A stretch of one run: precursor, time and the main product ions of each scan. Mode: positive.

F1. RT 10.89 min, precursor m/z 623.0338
125.9948 = 91; 289.9478 = 163; 300.3268 = 420; 311.3013 = 125; 331.9557 = 218; 333.9654 = 83; 351.9633 = 96; 353.9538 = 89; 373.9570 = 92; 393.9657 = 123; 413.9746 = 188; 415.9785 = 174; 455.9859 = 219; 457.9861 = 99; 475.9923 = 229; 477.9911 = 406; 540.0065 = 999; 541.0114 = 104; 558.0220 = 253; 620.7144 = 585; 621.4241 = 113; 623.0359 = 934

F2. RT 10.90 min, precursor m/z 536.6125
137.1009 = 34; 215.1264 = 34; 230.9887 = 33; 250.0753 = 27; 282.2798 = 414; 286.9905 = 28; 291.7927 = 31; 300.3253 = 163; 302.9822 = 27; 312.3647 = 45; 317.0229 = 38; 327.7915 = 35; 337.8020 = 46; 351.1932 = 32; 362.8454 = 39; 379.7886 = 29; 384.4135 = 39; 385.4310 = 42; 408.8023 = 39; 426.8174 = 33; 497.2836 = 28; 536.6103 = 999

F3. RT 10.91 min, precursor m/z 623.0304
103.0099 = 89; 245.9405 = 101; 269.9350 = 76; 289.9428 = 177; 300.3246 = 197; 301.3353 = 85; 331.9542 = 158; 351.9612 = 134; 393.9741 = 168; 395.9669 = 83; 413.9764 = 167; 415.9760 = 204; 455.9848 = 271; 457.9749 = 73; 475.9919 = 195; 477.9874 = 435; 478.9928 = 73; 540.0045 = 999; 541.0080 = 89; 558.0219 = 316; 620.7036 = 416; 623.0305 = 739

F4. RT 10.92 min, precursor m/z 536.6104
176.0730 = 22; 187.9974 = 30; 189.0616 = 26; 223.0937 = 23; 274.9989 = 22; 281.1353 = 28; 281.2948 = 33; 282.2815 = 344; 283.2803 = 76; 284.3359 = 95; 299.3001 = 72; 300.3239 = 202; 301.3314 = 71; 321.2017 = 22; 336.7987 = 41; 339.3870 = 24; 384.4216 = 88; 439.2169 = 27; 533.3160 = 35; 533.5828 = 26; 536.6133 = 999

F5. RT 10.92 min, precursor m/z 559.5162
100.1168 = 57; 135.0091 = 66; 155.0846 = 58; 184.9858 = 59; 209.0829 = 70; 226.0683 = 58; 259.0607 = 66; 491.4183 = 58; 557.4650 = 54; 559.5112 = 999

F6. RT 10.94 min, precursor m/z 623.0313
243.9384 = 95; 248.9741 = 120; 269.9395 = 112; 287.9476 = 89; 288.9275 = 91; 289.9422 = 104; 297.2696 = 99; 300.3279 = 200; 331.9576 = 189; 351.9561 = 290; 393.9702 = 290; 413.9743 = 200; 415.9679 = 200; 416.9501 = 95; 455.9845 = 223; 475.9907 = 245; 477.9882 = 571; 540.0042 = 999; 541.0162 = 151; 558.0153 = 383; 620.7009 = 545; 623.0322 = 893

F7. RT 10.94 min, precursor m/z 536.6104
165.0803 = 26; 226.8963 = 35; 239.2497 = 26; 256.2618 = 41; 281.2936 = 64; 282.2805 = 357; 283.2857 = 105; 284.3273 = 92; 299.1886 = 28; 299.3110 = 32; 299.3454 = 27; 300.3250 = 260; 301.3322 = 41; 309.1175 = 28; 309.3030 = 34; 338.3735 = 40; 340.3843 = 30; 355.1419 = 28; 384.4225 = 34; 384.4459 = 32; 534.4306 = 26; 536.6109 = 999

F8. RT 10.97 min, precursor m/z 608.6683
161.0226 = 71; 197.0873 = 65; 209.0760 = 69; 217.1339 = 69; 267.2700 = 134; 280.2668 = 67; 283.2697 = 89; 286.3199 = 61; 296.3331 = 270; 297.3370 = 113; 300.3217 = 64; 304.8989 = 80; 311.2968 = 63; 323.3431 = 75; 352.3921 = 404; 354.3767 = 65; 404.9378 = 73; 469.3368 = 56; 540.9863 = 64; 590.6716 = 85; 606.6837 = 321; 608.6646 = 999

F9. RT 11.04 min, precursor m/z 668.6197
121.0656 = 40; 148.0346 = 46; 272.2981 = 37; 283.1931 = 40; 283.2634 = 636; 284.2679 = 127; 285.0974 = 42; 301.2169 = 37; 309.2914 = 38; 311.2943 = 999; 312.2669 = 35; 312.2978 = 309; 313.2960 = 92; 348.9755 = 35; 369.1258 = 36; 397.0885 = 35; 468.9850 = 48; 485.3620 = 35; 619.0244 = 50; 623.9833 = 35; 628.9736 = 60; 666.6384 = 50

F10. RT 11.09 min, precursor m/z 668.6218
163.1515 = 57; 268.9975 = 53; 280.2239 = 57; 283.2670 = 659; 283.3314 = 59; 285.2943 = 54; 293.1151 = 56; 297.2957 = 52; 300.3370 = 53; 309.2962 = 53; 311.2965 = 999; 312.1429 = 59; 312.2984 = 228; 313.3029 = 63; 319.9600 = 71; 323.1390 = 67; 357.0885 = 69; 412.3515 = 56; 550.4919 = 64; 625.0080 = 55; 668.6175 = 137

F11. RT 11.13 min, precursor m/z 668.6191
158.9587 = 47; 283.2589 = 640; 284.2680 = 240; 297.2815 = 60; 311.2910 = 999; 312.2934 = 193; 369.8743 = 43; 478.9788 = 46; 522.2617 = 57; 633.3829 = 44; 668.6141 = 172

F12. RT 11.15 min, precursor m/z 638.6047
95.0958 = 51; 132.9979 = 39; 137.0065 = 36; 158.9666 = 44; 201.0544 = 46; 272.3031 = 74; 283.2654 = 999; 284.2703 = 308; 285.2733 = 39; 293.1518 = 36; 311.2929 = 801; 312.2932 = 78; 313.3047 = 81; 315.1983 = 39; 345.3505 = 43; 356.3620 = 74; 356.3908 = 202; 358.3938 = 45; 559.5763 = 36; 636.5449 = 58; 636.7093 = 67; 638.6028 = 137

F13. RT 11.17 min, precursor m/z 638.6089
103.0157 = 55; 193.0839 = 38; 226.9541 = 67; 272.2772 = 44; 283.2598 = 999; 284.2673 = 209; 296.3159 = 42; 298.2991 = 54; 311.2902 = 550; 312.2437 = 41; 312.2947 = 240; 319.0456 = 47; 342.3353 = 43; 356.3847 = 302; 357.3847 = 56; 437.2386 = 47; 495.1049 = 41; 501.3394 = 45; 636.7112 = 68; 638.6047 = 110

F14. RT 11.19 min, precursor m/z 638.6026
193.1279 = 58; 272.3017 = 45; 283.2618 = 999; 284.2627 = 257; 293.2826 = 42; 311.2920 = 847; 312.2473 = 91; 312.2968 = 364; 314.1398 = 40; 339.3772 = 42; 341.1534 = 50; 356.3900 = 155; 357.3871 = 134; 401.2473 = 42; 513.3440 = 50; 561.6239 = 42; 635.3187 = 38; 636.4227 = 46; 636.6862 = 61; 638.6086 = 210

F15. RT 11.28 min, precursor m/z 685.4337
96.0966 = 51; 111.1226 = 32; 177.0885 = 36; 227.9491 = 33; 348.1565 = 36; 413.2167 = 34; 495.2587 = 42; 547.2102 = 32; 681.6315 = 40; 682.5591 = 47; 682.6211 = 37; 685.4350 = 999

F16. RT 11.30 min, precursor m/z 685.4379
95.0912 = 57; 107.9703 = 59; 125.1359 = 48; 133.1096 = 46; 173.1363 = 58; 176.0326 = 52; 189.0526 = 46; 289.1408 = 41; 297.2707 = 78; 311.3005 = 80; 333.1057 = 46; 341.0161 = 45; 345.2367 = 51; 359.0361 = 70; 489.3139 = 51; 682.6019 = 61; 685.4334 = 999

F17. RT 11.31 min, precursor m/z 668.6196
123.0458 = 80; 209.0812 = 78; 237.1019 = 58; 279.1125 = 52; 283.2621 = 712; 284.2691 = 142; 285.2755 = 70; 300.3181 = 102; 311.2912 = 999; 312.3022 = 240; 313.3049 = 99; 390.2663 = 52; 666.4323 = 61

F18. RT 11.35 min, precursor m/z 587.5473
195.0039 = 34; 197.0796 = 31; 226.0757 = 27; 268.9567 = 36; 316.1955 = 36; 316.9895 = 27; 327.1120 = 33; 436.9773 = 31; 440.0146 = 26; 450.9886 = 40; 519.1931 = 28; 519.2693 = 29; 584.3250 = 26; 585.5988 = 32; 587.5441 = 999

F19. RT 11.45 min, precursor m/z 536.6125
118.9794 = 56; 138.0750 = 39; 154.9754 = 38; 166.0943 = 38; 172.9916 = 44; 243.9373 = 41; 254.0470 = 43; 273.1166 = 45; 281.3146 = 46; 282.1984 = 40; 282.2810 = 319; 283.2754 = 170; 284.3267 = 42; 300.3297 = 382; 301.3325 = 82; 330.8483 = 42; 337.0998 = 40; 385.4244 = 58; 493.0007 = 38; 534.3746 = 40; 534.5952 = 54; 536.6093 = 999

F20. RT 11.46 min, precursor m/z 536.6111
109.0909 = 37; 112.1152 = 38; 152.1178 = 30; 157.0975 = 40; 169.0368 = 59; 176.0446 = 30; 177.0600 = 30; 270.3180 = 47; 281.2916 = 63; 282.2774 = 246; 283.2730 = 39; 284.2906 = 32; 284.3286 = 42; 299.3004 = 28; 299.3324 = 30; 300.3252 = 405; 301.3341 = 109; 326.8179 = 30; 357.3244 = 32; 385.4077 = 35; 533.3781 = 38; 536.6115 = 999

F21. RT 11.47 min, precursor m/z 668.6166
112.0553 = 42; 188.0122 = 42; 225.0365 = 49; 246.1885 = 42; 283.2598 = 650; 284.2652 = 129; 285.2769 = 46; 301.0887 = 49; 309.2804 = 45; 311.2932 = 999; 312.2949 = 189; 313.3102 = 73; 339.3279 = 51; 346.0644 = 53; 415.2281 = 41; 496.5468 = 55; 541.0073 = 59; 553.3270 = 51; 625.4626 = 41; 666.6369 = 92; 666.7505 = 52

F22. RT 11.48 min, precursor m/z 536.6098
167.0725 = 24; 181.0416 = 27; 191.0923 = 27; 239.0840 = 27; 256.2958 = 29; 259.0961 = 35; 282.2785 = 205; 283.2630 = 36; 284.3260 = 36; 285.3440 = 60; 300.0347 = 25; 300.3247 = 456; 301.3326 = 116; 336.7964 = 37; 367.4114 = 33; 395.7289 = 24; 408.4638 = 26; 409.1244 = 32; 426.4532 = 33; 453.7828 = 24; 491.9730 = 25; 536.6100 = 999

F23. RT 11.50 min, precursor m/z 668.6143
118.9768 = 63; 167.1485 = 56; 184.8992 = 60; 213.0143 = 67; 283.2611 = 796; 284.2676 = 198; 297.2728 = 58; 300.3222 = 76; 308.1476 = 86; 311.2961 = 999; 312.2977 = 479; 352.3876 = 55; 500.3492 = 55; 587.5466 = 59

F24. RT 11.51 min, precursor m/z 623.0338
168.0089 = 100; 186.9678 = 111; 208.9716 = 125; 248.9918 = 101; 274.9320 = 111; 287.9406 = 182; 289.9420 = 200; 300.3254 = 390; 331.9632 = 191; 351.9589 = 158; 393.9695 = 120; 413.9798 = 152; 415.9801 = 218; 416.9738 = 98; 455.9945 = 204; 475.9991 = 257; 477.9839 = 342; 540.0035 = 999; 541.0064 = 134; 558.0142 = 347; 620.7026 = 493; 623.0339 = 602

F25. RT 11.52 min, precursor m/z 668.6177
179.0685 = 41; 206.9280 = 39; 237.1460 = 37; 243.9432 = 37; 283.2640 = 641; 284.2674 = 193; 301.3249 = 38; 311.2923 = 999; 312.2954 = 270; 321.3424 = 41; 376.1855 = 34; 421.2528 = 46; 509.4051 = 34; 534.9555 = 35; 559.3527 = 34; 587.0264 = 35; 588.8765 = 43; 648.0173 = 35; 666.5826 = 35; 666.6384 = 103; 666.7157 = 39; 668.6191 = 131

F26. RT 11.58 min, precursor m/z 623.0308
125.9960 = 109; 204.9727 = 206; 269.9326 = 110; 289.9407 = 82; 291.9354 = 158; 300.3241 = 340; 301.3308 = 142; 331.9521 = 156; 340.3541 = 87; 351.9666 = 171; 373.9632 = 87; 393.9740 = 214; 413.9792 = 131; 415.9723 = 192; 455.9764 = 169; 475.9846 = 245; 477.9873 = 482; 540.0041 = 999; 558.0161 = 488; 620.6573 = 114; 620.7001 = 507; 623.0265 = 737

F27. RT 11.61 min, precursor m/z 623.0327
248.9744 = 101; 287.9442 = 90; 289.9412 = 119; 290.0040 = 114; 290.9286 = 131; 300.3180 = 298; 307.1562 = 110; 331.9551 = 164; 333.9563 = 108; 334.9583 = 95; 393.9665 = 95; 413.9672 = 192; 415.9734 = 140; 455.9814 = 146; 457.9870 = 138; 475.9871 = 128; 477.9872 = 427; 540.0061 = 999; 540.9678 = 107; 558.0081 = 417; 620.7108 = 607; 623.0369 = 908

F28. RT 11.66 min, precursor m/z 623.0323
125.9923 = 109; 190.9794 = 123; 247.9381 = 103; 300.3321 = 318; 301.3388 = 103; 311.9492 = 120; 331.9595 = 160; 351.9594 = 159; 371.9594 = 114; 373.9742 = 104; 393.9678 = 216; 413.9800 = 139; 415.9739 = 238; 455.9950 = 113; 475.9919 = 135; 477.9922 = 480; 540.0041 = 999; 541.0023 = 121; 558.0158 = 257; 620.7019 = 519; 621.4287 = 144; 623.0341 = 926

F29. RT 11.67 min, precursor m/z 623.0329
247.9401 = 118; 274.9336 = 147; 283.2596 = 139; 289.9415 = 145; 291.9351 = 104; 300.3240 = 509; 301.3214 = 107; 331.9493 = 107; 351.9536 = 202; 371.9721 = 136; 393.9741 = 125; 413.9702 = 227; 455.9875 = 140; 457.9766 = 167; 475.9867 = 315; 477.9876 = 566; 540.0009 = 999; 541.0120 = 129; 558.0219 = 329; 620.7033 = 555; 621.4191 = 219; 623.0286 = 904

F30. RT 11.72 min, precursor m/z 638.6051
105.0375 = 48; 121.0662 = 47; 139.1559 = 44; 163.0073 = 62; 168.1769 = 49; 173.0000 = 43; 218.0866 = 47; 247.0508 = 63; 283.2631 = 999; 284.2682 = 108; 285.2932 = 44; 295.3125 = 43; 311.2911 = 893; 312.2997 = 171; 313.2990 = 70; 356.3892 = 298; 413.2299 = 43; 636.6870 = 48; 636.7388 = 44

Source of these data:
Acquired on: maXis
Run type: pooled QC
Study: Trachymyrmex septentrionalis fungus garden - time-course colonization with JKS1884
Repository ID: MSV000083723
